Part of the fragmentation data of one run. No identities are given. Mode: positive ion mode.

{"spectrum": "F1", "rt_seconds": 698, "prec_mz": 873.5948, "mz": [97.1171,109.1010,111.1131,112.0507,112.9994,140.0836,168.9772,169.0253,170.0302,183.1833,186.9636,187.0340,211.2447,233.1373,238.8781,249.2563,307.3008,313.2799,325.3113,326.3100,327.3253,337.1109,339.2908,341.3025,342.3073,343.4138,382.0529,433.2644,437.3007,438.3000,439.3106,473.2741,515.2603,597.2028,688.6416,689.6486], "h": [4,8,3,3,16,3,3,100,8,4,5,4,3,3,4,4,4,5,14,3,3,3,4,7,3,4,3,4,17,5,13,6,4,3,3,5]}

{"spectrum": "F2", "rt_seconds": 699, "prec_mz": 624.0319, "mz": [269.9356,287.9465,289.9439,331.9524,351.9582,393.9686,413.9768,415.9707,455.9868,475.9924,477.9883,540.0044,541.0055,558.0153,622.0287,624.0328], "h": [1,1,1,2,1,3,3,2,2,4,6,12,1,4,100,2]}

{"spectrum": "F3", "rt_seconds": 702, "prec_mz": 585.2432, "mz": [108.8791,123.1659,145.0043,155.0022,169.0234,211.0744,212.9846,224.1018,227.1101,229.1148,240.1169,255.1318,259.3086,269.0910,270.1045,271.1007,271.1339,272.1978,284.0981,286.1167,287.1231,287.9843,288.1260,297.1124,299.1260,299.2502,300.1286,300.2160,301.1347,396.1874,462.1789,511.2076,557.9868,569.2117,583.2244,585.2373], "h": [2,2,2,2,2,2,2,3,4,2,2,2,2,2,3,2,4,2,2,19,4,2,2,6,100,2,21,2,2,2,2,2,2,3,3,3]}

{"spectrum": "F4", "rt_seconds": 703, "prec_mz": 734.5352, "mz": [123.1107,124.9970,149.0170,169.0194,169.0400,184.0296,184.0654,185.0672,186.0719,199.1702,207.1051,221.9567,268.9695,271.1003,296.9686,299.1270,300.9932,348.7986,353.1443,354.7561,358.8448,380.2484,397.7954,400.7783,451.1841,453.2161,459.2545,460.8149,469.1902,496.3263,539.0235,599.7996,637.2848,690.3065,726.6456,731.5082], "h": [2,3,2,2,2,2,100,12,5,2,2,2,2,2,2,2,3,2,2,2,2,2,2,2,2,2,2,2,2,2,2,2,3,2,2,2]}

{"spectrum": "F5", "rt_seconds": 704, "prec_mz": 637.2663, "mz": [141.0600,147.1074,148.1106,149.1380,159.0659,163.0052,189.1521,190.9930,193.1038,239.0334,260.9733,268.8519,278.8474,283.0912,295.0909,337.0029,338.0057,351.1497,358.3865,393.0621,394.0671,395.0675,413.0273,449.1168,469.0867,470.0944,525.1470,525.2513,526.1509,527.1542,581.2073,581.2879,582.2089,583.2131,585.5662,637.2653], "h": [5,16,4,2,2,2,6,2,2,7,3,2,2,3,7,45,7,2,2,43,8,4,2,4,9,4,46,2,15,2,100,3,32,11,2,30]}

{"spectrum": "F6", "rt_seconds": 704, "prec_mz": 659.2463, "mz": [95.0752,102.0861,124.0741,132.0950,142.9910,146.0519,186.1083,227.1112,232.1170,238.0598,242.1221,242.1871,250.0732,251.0864,252.0712,255.0833,264.1239,336.1522,337.0107,344.2644,344.9348,351.2305,353.2275,364.9184,368.4009,370.0089,401.7703,415.2159,459.2575,501.8100,525.8962,526.1560,570.1148,582.2310,583.2059,659.2448], "h": [2,2,2,3,4,2,3,4,3,3,2,3,3,2,3,3,3,3,3,3,3,3,3,3,3,2,2,4,2,2,3,2,3,2,4,100]}

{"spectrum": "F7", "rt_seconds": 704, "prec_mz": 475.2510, "mz": [105.8782,111.1160,112.9924,124.1095,134.9736,136.0698,158.9681,161.1206,169.0173,173.1552,181.0213,209.0077,224.1018,251.0320,265.2374,284.7399,285.1492,307.0908,308.0982,339.2690,341.2837,344.2707,351.9361,363.1495,364.0228,364.1516,365.2868,367.2946,379.2587,381.2736,417.2111,429.4059,443.2422,473.2334,473.2888,475.2476], "h": [13,10,30,10,35,11,10,11,28,11,14,14,13,41,11,14,10,61,12,42,53,12,13,61,10,20,11,13,16,26,11,13,16,69,12,100]}

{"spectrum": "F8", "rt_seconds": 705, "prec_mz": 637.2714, "mz": [105.0653,118.0675,133.1123,141.0667,145.0937,147.1090,148.1089,189.1510,203.7639,227.0332,234.8187,239.0354,254.9678,260.9818,268.8515,270.8510,272.8248,295.0884,333.7153,337.0048,338.0074,342.8548,351.1484,355.0117,393.0644,394.0682,449.1239,469.0907,470.0904,525.1517,526.1528,581.2121,582.2145,583.2079,634.4292,637.2735], "h": [3,3,3,3,3,5,3,2,2,5,2,6,4,3,3,4,2,5,2,32,6,3,3,3,46,9,3,10,3,44,15,100,32,4,2,29]}

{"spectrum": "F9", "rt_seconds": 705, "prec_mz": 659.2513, "mz": [139.0174,170.9898,173.9788,177.1048,223.0840,252.0695,266.0515,267.1680,270.8225,274.0837,282.8802,290.8317,310.1768,314.1170,327.1682,336.8600,340.9106,349.2553,368.1482,425.8454,437.8820,455.8990,460.1658,485.8727,497.2025,513.1603,551.3022,563.0836,577.1602,583.2159,616.1328,638.3042,639.2744,641.3109,656.8930,659.2511], "h": [4,5,3,5,3,3,5,4,3,4,4,3,4,3,4,3,4,3,3,5,4,4,4,4,4,3,5,3,3,5,5,3,3,4,4,100]}

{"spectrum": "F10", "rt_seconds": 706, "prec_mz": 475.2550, "mz": [95.0798,96.9320,105.0992,109.9028,112.9976,117.0868,118.0761,132.1052,134.9750,147.1081,150.9384,176.9813,185.0834,209.0047,215.0265,251.0342,265.2869,284.1587,307.0948,308.0953,309.1030,339.2010,339.2703,341.2886,342.2888,343.2929,363.1503,365.1566,365.2897,379.2797,410.7636,443.2382,472.5278,473.2366,473.3708,475.2551], "h": [11,10,10,13,10,10,12,13,45,21,11,17,15,30,10,94,16,11,75,11,10,10,18,50,24,10,39,10,14,12,10,15,10,49,11,100]}

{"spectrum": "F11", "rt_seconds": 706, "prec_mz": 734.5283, "mz": [75.9062,79.8829,100.8615,101.0632,164.1382,169.0201,170.0294,177.0757,181.1617,183.9207,184.0634,185.0667,186.0644,227.0979,236.1059,246.0835,253.1587,268.9598,270.9513,310.1032,341.1565,348.7689,377.0417,391.2435,427.1508,448.9737,453.0769,453.2025,474.2465,483.2474,513.2458,517.9669,535.2402,599.3112,605.8054,657.2853], "h": [2,2,2,2,2,2,2,2,2,2,100,13,5,2,3,2,2,2,2,2,2,2,2,2,3,2,2,4,2,2,2,2,2,2,2,2]}

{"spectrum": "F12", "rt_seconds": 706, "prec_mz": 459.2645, "mz": [112.9948,134.9758,147.0414,153.0770,153.1237,154.9344,169.0165,169.9664,184.0619,191.0010,191.1071,195.1262,206.9592,237.1388,239.9447,239.9909,241.9719,254.0667,257.0951,257.1493,276.0679,298.1651,301.2208,314.2014,316.9733,327.2795,337.9516,342.2772,349.2999,365.2829,366.2833,367.2996,405.2313,443.2896,457.2437,459.2647], "h": [8,20,8,8,10,9,22,8,13,70,8,8,8,7,9,8,8,7,8,8,9,9,9,7,8,7,7,7,9,23,7,10,7,8,10,100]}

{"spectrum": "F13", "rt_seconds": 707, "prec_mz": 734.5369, "mz": [97.0975,104.1021,107.0430,112.9930,136.0531,166.9840,167.0405,169.0173,171.1970,184.0650,185.0680,186.0710,187.0838,210.9646,226.1497,227.9368,230.9265,274.0767,324.9857,325.2975,329.1996,354.7710,368.7854,370.7654,378.6530,406.1201,411.7434,432.8020,453.2219,459.2970,478.3125,497.2388,529.0419,551.4808,555.3198,661.1250], "h": [2,2,2,2,2,2,2,3,2,100,11,2,2,2,2,2,2,2,2,2,2,2,2,2,2,2,2,2,2,2,3,2,2,2,2,2]}

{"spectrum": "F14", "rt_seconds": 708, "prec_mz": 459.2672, "mz": [81.0288,94.9884,95.0814,112.9930,127.9843,134.9789,148.0803,148.9669,150.9482,165.0850,169.0188,176.9834,177.0839,189.0857,191.0004,192.0063,193.0173,203.1350,206.1120,209.0129,216.9698,217.1513,221.0457,231.1333,246.8770,279.1031,307.0148,320.9084,337.1574,365.2931,367.3097,369.3145,411.9959,457.2522,457.3288,459.2651], "h": [9,6,8,9,6,14,6,6,9,9,18,6,6,8,30,13,6,7,6,6,6,7,6,7,6,6,7,8,6,11,13,6,7,10,6,100]}

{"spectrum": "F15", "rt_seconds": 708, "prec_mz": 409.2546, "mz": [56.8941,94.9843,95.0833,99.9211,109.0602,109.0967,112.9956,114.0000,114.9996,118.9610,119.0759,139.0081,157.9285,158.9881,169.0192,169.0638,170.0241,174.9846,184.0646,197.0897,204.9387,213.0323,238.9557,241.1176,256.2559,264.2587,267.1821,271.0856,279.1927,284.9715,309.9998,328.0478,328.1711,357.0793,358.2785,387.1733], "h": [4,11,3,5,4,3,83,5,4,5,4,12,3,4,100,4,9,3,5,4,3,4,4,3,4,4,4,3,5,4,3,4,3,5,4,3]}

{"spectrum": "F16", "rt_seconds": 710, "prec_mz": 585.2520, "mz": [98.9370,107.9680,132.0994,152.0531,159.1338,183.0925,199.0274,210.8783,211.0744,211.0948,220.8538,223.9540,227.1029,240.1109,254.0896,269.1115,271.0997,271.1350,281.9488,285.1159,286.1228,287.1250,299.1299,299.8976,300.1361,301.1392,308.9817,332.1417,370.2162,408.3606,453.1859,457.3465,470.3303,520.5077,543.3134,557.9986], "h": [3,3,3,3,3,3,3,3,3,3,3,3,3,3,3,3,7,10,3,4,8,7,100,3,20,4,4,3,3,3,3,3,3,3,3,10]}

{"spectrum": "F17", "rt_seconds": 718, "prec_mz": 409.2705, "mz": [92.0527,94.9889,95.0887,97.0997,104.9620,111.1142,112.9997,114.0055,121.1049,139.0058,167.0397,168.9643,169.0249,169.1039,169.9983,170.0298,171.0273,175.0776,184.0713,186.0109,189.0349,194.0584,203.0277,206.1935,217.0331,223.0273,223.1401,224.9819,243.1056,264.2655,265.2683,267.1234,314.0629,317.7548,343.8045,358.3101], "h": [5,9,7,7,5,5,100,8,6,5,5,5,72,6,4,11,7,5,7,4,5,5,4,5,4,5,4,4,4,4,5,6,4,5,4,4]}

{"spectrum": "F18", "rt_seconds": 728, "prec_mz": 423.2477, "mz": [112.9989,116.9711,128.9832,142.9955,145.0116,152.9938,153.0179,155.0032,155.0381,158.9953,159.0307,160.9892,167.0356,169.0243,170.9932,172.9900,173.0088,174.9888,176.9844,177.0062,181.0518,184.9831,185.0079,187.0025,187.0249,189.0054,198.9987,199.0237,200.9973,201.0187,213.0440,227.0595,237.1151,341.1972,359.2046,361.2003], "h": [34,26,24,34,29,25,26,28,23,37,29,25,49,87,91,32,61,100,32,26,61,49,44,25,54,59,27,42,26,29,30,23,26,39,41,32]}

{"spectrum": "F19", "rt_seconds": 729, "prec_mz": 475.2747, "mz": [110.8534,115.1212,127.0739,134.9799,135.1298,150.9447,155.0070,174.9548,203.0664,207.0571,209.0166,235.1240,251.0422,260.9772,275.1656,294.1924,307.1058,307.1444,308.1149,341.2999,342.3032,362.6539,363.1690,363.2749,364.1739,365.1755,368.7052,379.2748,381.2892,418.2797,443.2424,447.2335,457.2668,473.3485,473.3875,475.2759], "h": [9,9,9,43,8,9,8,8,9,9,22,8,76,9,9,8,54,17,11,63,12,8,47,10,11,9,12,13,14,8,12,10,15,10,11,100]}

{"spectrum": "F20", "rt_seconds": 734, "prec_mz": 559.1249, "mz": [95.0937,112.9995,144.0747,157.9853,159.1166,185.0049,199.1290,212.9422,218.9166,222.1476,227.0352,227.8513,232.0228,237.2108,247.1118,247.1711,247.9311,250.1740,258.9490,260.9489,262.9402,268.9728,269.9550,272.9240,282.9627,287.0102,322.9678,357.0586,410.9466,432.0804,434.3435,478.3281,487.2354,557.2555,557.4352,559.1260], "h": [14,11,13,10,11,11,12,12,10,12,19,10,10,11,13,10,12,17,11,17,10,12,11,11,14,11,10,15,12,10,12,17,11,13,26,100]}

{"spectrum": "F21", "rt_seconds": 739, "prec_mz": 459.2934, "mz": [64.0688,95.0888,97.0311,113.0012,115.9635,125.0026,133.9813,134.9848,135.9730,169.0361,174.9956,181.0226,187.0466,191.0099,191.0395,191.0945,192.0151,201.0273,211.9520,224.0843,225.0225,234.1512,241.1931,246.0486,250.9680,271.1697,291.1278,337.1877,365.3228,367.3246,401.2508,427.2776,429.3090,457.2792,457.3429,459.2953], "h": [10,12,8,37,9,8,10,18,12,14,10,8,9,17,10,8,11,8,9,8,8,10,8,10,9,9,8,9,16,8,10,8,9,11,8,100]}

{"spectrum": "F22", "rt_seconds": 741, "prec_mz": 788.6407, "mz": [86.0908,104.1095,107.0902,111.1243,121.1053,125.0037,137.1397,159.0883,167.0660,170.8018,184.0793,184.1566,185.0812,186.0808,191.0145,193.1689,204.0880,247.2556,264.2747,267.2761,271.8543,285.1457,339.3012,340.3075,341.3130,368.7713,422.9296,460.2941,478.9812,603.5458,604.5541,605.5692,606.5759,682.7231,786.6265,788.6377], "h": [2,3,2,2,2,5,2,2,2,2,100,2,11,2,2,2,2,2,2,2,2,2,3,2,2,2,2,3,2,11,6,12,4,2,4,3]}

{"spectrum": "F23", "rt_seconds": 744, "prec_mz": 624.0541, "mz": [289.9518,331.9638,351.9691,393.9825,413.9904,415.9836,456.0017,457.9982,476.0068,478.0038,479.0015,540.0229,541.0248,558.0328,622.0491,624.0548], "h": [2,3,1,3,2,2,3,1,4,6,1,13,2,5,100,2]}

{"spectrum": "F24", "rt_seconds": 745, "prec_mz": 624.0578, "mz": [125.9973,289.9543,329.9707,331.9647,351.9728,393.9871,395.9847,413.9936,415.9877,456.0036,476.0128,478.0072,540.0273,541.0297,558.0378,622.0541,624.0579], "h": [1,1,1,2,2,3,1,2,2,3,4,5,13,2,5,100,4]}

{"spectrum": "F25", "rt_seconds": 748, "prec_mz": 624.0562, "mz": [289.9524,331.9658,373.9748,393.9852,413.9923,415.9859,456.0041,458.0005,476.0110,478.0068,540.0258,541.0295,558.0377,622.0524,624.0534], "h": [1,1,1,3,2,2,2,1,2,4,11,2,4,100,3]}

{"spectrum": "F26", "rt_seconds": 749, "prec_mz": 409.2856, "mz": [79.0024,95.0893,111.1205,113.0045,124.9045,125.0092,137.0052,139.0183,142.9668,143.0120,150.0056,150.0715,160.0078,164.0001,169.0313,173.0228,176.0323,176.9936,179.0145,184.0808,194.8751,198.9335,201.0051,213.0480,213.0739,216.9592,266.9742,283.2165,285.1936,291.1154,295.1415,310.1485,348.2397,367.9141,407.2465,407.2891], "h": [13,10,10,85,11,11,14,11,10,14,13,14,11,13,100,11,12,16,10,30,11,11,11,10,10,11,14,10,12,12,11,12,10,12,10,14]}

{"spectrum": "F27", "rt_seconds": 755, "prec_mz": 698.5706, "mz": [113.8663,123.0771,133.0907,140.0968,155.0217,184.0765,185.1304,188.1065,190.0280,211.1435,212.9091,218.9406,260.9709,265.2624,266.8674,269.2693,270.1441,272.9316,274.9517,296.0610,313.8704,322.3471,339.0681,339.2940,342.9590,356.8686,361.3285,380.8984,386.1264,445.1339,476.3098,497.1440,498.2720,511.2122,535.4478,658.0761], "h": [14,11,12,15,16,100,16,10,10,11,11,12,13,15,15,13,11,16,11,11,10,13,13,11,12,12,12,11,10,12,13,12,12,12,13,11]}

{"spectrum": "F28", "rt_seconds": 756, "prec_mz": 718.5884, "mz": [121.1052,124.1289,125.0098,157.1026,166.0898,168.1533,169.0301,184.0771,185.0786,248.2466,252.2727,253.2812,262.2633,264.2747,265.2765,272.2613,282.2859,300.2952,301.1757,318.3043,363.9745,385.1661,504.3053,506.5085,507.5093,518.5068,519.5073,521.0613,522.0601,536.5159,537.5212,538.5326,557.5331,557.5685,698.5679,699.5863], "h": [4,5,4,4,4,5,6,100,8,4,14,5,4,58,15,8,12,5,4,4,5,4,4,6,4,12,12,5,4,23,9,9,4,5,6,6]}

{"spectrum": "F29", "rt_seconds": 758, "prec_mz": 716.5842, "mz": [109.1022,122.9073,139.1548,184.0779,189.1328,247.2446,248.2498,252.2730,253.2756,254.2564,264.2745,265.2773,266.2811,272.2638,273.2690,282.2850,283.1095,283.2895,378.3163,475.3081,490.5177,506.5052,507.5081,518.5029,519.5060,520.5158,520.6254,521.5291,522.5226,536.5165,536.6005,537.5179,556.5567,698.5759,699.5676,700.5798], "h": [3,2,2,27,2,2,2,35,4,2,100,24,4,5,2,13,2,3,2,2,2,10,3,31,12,7,2,3,2,22,2,6,2,7,3,2]}

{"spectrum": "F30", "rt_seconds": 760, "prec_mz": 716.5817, "mz": [121.1024,135.1179,156.1483,184.0769,211.2085,247.2486,248.2506,252.2736,253.2773,255.2587,264.2732,265.2772,266.2610,266.2844,272.2654,273.2654,282.2844,283.2835,294.2843,303.3104,314.2743,506.5035,507.5105,518.5037,519.5070,520.5181,521.5225,536.5153,536.5902,537.5169,538.5219,556.5364,698.5744,699.5722,700.5674,714.0040], "h": [1,2,1,17,2,3,2,27,6,2,100,26,2,4,5,2,10,3,2,2,2,11,6,32,9,9,5,14,1,9,3,2,5,5,2,2]}

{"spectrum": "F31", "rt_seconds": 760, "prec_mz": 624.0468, "mz": [289.9500,290.9341,331.9614,351.9690,393.9799,413.9828,415.9815,455.9977,457.9919,476.0043,477.9991,540.0170,541.0193,558.0292,622.0438,624.0465], "h": [1,1,2,2,3,2,2,2,1,3,5,12,2,4,100,3]}

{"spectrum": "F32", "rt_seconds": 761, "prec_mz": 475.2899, "mz": [102.9600,105.0765,109.1041,112.9980,119.1046,133.9769,134.9841,135.9861,155.1845,168.0419,169.0295,169.1107,175.0212,198.0793,209.0204,216.9386,228.0559,229.2228,251.0541,252.0573,261.9310,280.9356,307.1190,308.1168,309.9306,341.3120,342.3123,343.3188,363.1756,367.3448,441.2532,443.2549,444.2521,445.7659,457.2784,475.2879], "h": [5,6,6,5,7,5,22,6,6,5,5,5,5,5,21,5,5,5,37,16,7,6,11,15,6,61,16,6,11,5,6,5,5,7,6,100]}

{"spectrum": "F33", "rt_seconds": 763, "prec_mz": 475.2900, "mz": [95.0869,96.0956,121.1000,122.0292,134.9855,135.0095,158.9862,167.0846,167.9516,169.0301,184.0737,192.0769,203.0335,205.1605,209.0201,218.0495,227.2077,249.1265,251.0532,251.0899,252.0533,252.1349,265.2679,287.2138,307.1135,318.0455,341.3122,342.3128,363.1796,363.2946,364.1981,367.3294,382.3147,455.4196,457.2739,475.2905], "h": [6,8,5,6,28,7,5,6,5,9,6,5,7,6,22,6,9,6,21,9,5,5,6,5,6,6,49,10,15,6,7,11,6,7,12,100]}

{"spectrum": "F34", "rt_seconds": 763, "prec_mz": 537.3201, "mz": [109.1081,113.0035,139.9575,144.9992,169.0468,171.1143,186.9342,197.9365,211.9204,212.9199,214.9580,223.1452,227.9784,228.9429,243.9198,250.9483,251.9456,252.9523,253.2662,264.2733,266.1265,268.9551,268.9780,280.9821,282.9928,308.1308,347.1411,368.2137,369.1985,395.7617,464.3158,481.2647,483.3577,497.2863,534.5583,537.3217], "h": [9,8,9,8,9,9,8,8,8,8,12,11,8,9,8,9,8,9,7,12,11,14,11,7,7,8,9,7,8,9,7,8,8,10,8,100]}

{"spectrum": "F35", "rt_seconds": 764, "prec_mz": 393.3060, "mz": [133.0878,140.0045,140.9944,145.0211,149.0255,149.0653,150.0312,151.0278,155.0829,158.0252,158.9963,165.1324,169.0069,171.0389,174.9974,184.0776,184.8566,185.0010,190.0108,198.9967,203.0258,203.0505,211.0416,217.0468,227.0639,242.0925,253.0859,257.1155,267.0970,283.0518,304.8318,331.1787,349.1959,379.2654,390.3549,393.3080], "h": [12,24,13,13,100,15,15,13,14,14,17,12,14,12,14,22,14,13,11,12,14,14,11,15,13,16,13,14,11,14,14,12,15,11,12,24]}

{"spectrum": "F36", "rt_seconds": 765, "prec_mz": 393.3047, "mz": [106.0689,131.0000,141.0227,142.0296,143.0049,149.0263,150.0271,151.0350,155.0140,157.9775,159.0637,169.0765,171.0050,173.0123,174.9936,177.0056,184.0793,184.8970,184.9888,185.0187,189.0124,191.1467,195.0968,199.0011,209.2002,221.1924,229.0392,283.8412,284.7663,313.1688,329.8728,349.1915,349.2518,369.1294,371.1601,391.3360], "h": [8,8,5,5,7,100,25,7,6,5,6,6,5,9,10,6,15,6,6,23,10,7,7,7,6,7,6,6,6,5,6,11,6,6,5,5]}

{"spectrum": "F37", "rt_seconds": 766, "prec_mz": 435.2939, "mz": [65.9840,94.9895,95.0877,100.0855,109.0993,111.1142,113.0016,114.0203,123.1163,125.0014,133.1148,136.0665,149.1229,151.0170,152.9706,153.8643,158.9631,159.0431,163.1172,169.0287,170.0315,174.9888,178.9898,184.0783,184.8870,184.9964,189.0086,199.0314,201.0407,209.0414,210.9425,214.2495,229.0802,268.2698,270.9691,324.0633], "h": [3,4,4,2,2,2,58,2,3,3,2,2,3,6,2,2,2,3,2,100,4,2,2,3,2,2,2,2,3,2,2,3,3,2,2,2]}

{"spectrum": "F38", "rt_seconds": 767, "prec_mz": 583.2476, "mz": [113.0016,124.0860,156.9647,162.9118,169.0259,178.8861,184.0702,185.1965,185.8924,216.0542,217.0839,218.9241,238.0353,240.8808,241.8997,243.9538,257.9032,264.2737,282.9854,284.1150,284.9130,288.8386,288.9907,299.1448,350.7376,361.1517,454.7901,460.3517,463.2650,479.2632,483.3469,558.0242,563.2128,578.5244,580.3587,583.2466], "h": [10,12,18,17,16,10,9,9,11,9,9,9,11,11,10,9,20,10,11,11,10,10,9,10,12,16,11,10,12,11,9,13,12,9,9,100]}

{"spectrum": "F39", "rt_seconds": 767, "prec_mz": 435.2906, "mz": [81.0738,94.9920,95.0852,101.8986,107.0898,112.8889,112.9246,112.9596,113.0014,116.9846,123.1192,137.0013,159.9809,162.9893,169.0279,170.0309,183.1773,184.9951,189.0836,203.0510,212.2422,213.0405,219.1785,231.1290,238.9297,242.2877,249.0986,249.2680,255.1871,269.0792,302.8395,313.1441,313.2039,325.3113,341.0092,367.2083], "h": [2,2,4,2,2,2,2,3,74,2,2,4,2,2,100,7,2,2,2,2,2,2,2,2,2,2,2,2,2,2,2,2,2,2,2,2]}

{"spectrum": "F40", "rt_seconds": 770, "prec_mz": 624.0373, "mz": [125.9915,287.9485,289.9456,329.9601,331.9533,349.9630,351.9609,393.9705,395.9680,413.9771,415.9749,455.9875,457.9842,475.9940,477.9900,540.0073,541.0083,558.0161,622.0311,624.0336], "h": [1,1,2,1,2,1,2,4,1,3,2,3,1,4,6,14,2,5,100,3]}

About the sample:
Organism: Homo sapiens
MS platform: maXis
Study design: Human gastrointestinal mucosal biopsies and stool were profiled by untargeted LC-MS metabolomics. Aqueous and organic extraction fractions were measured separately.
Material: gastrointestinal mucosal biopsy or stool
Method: aqueous extract, maXis
Study: Human dataset
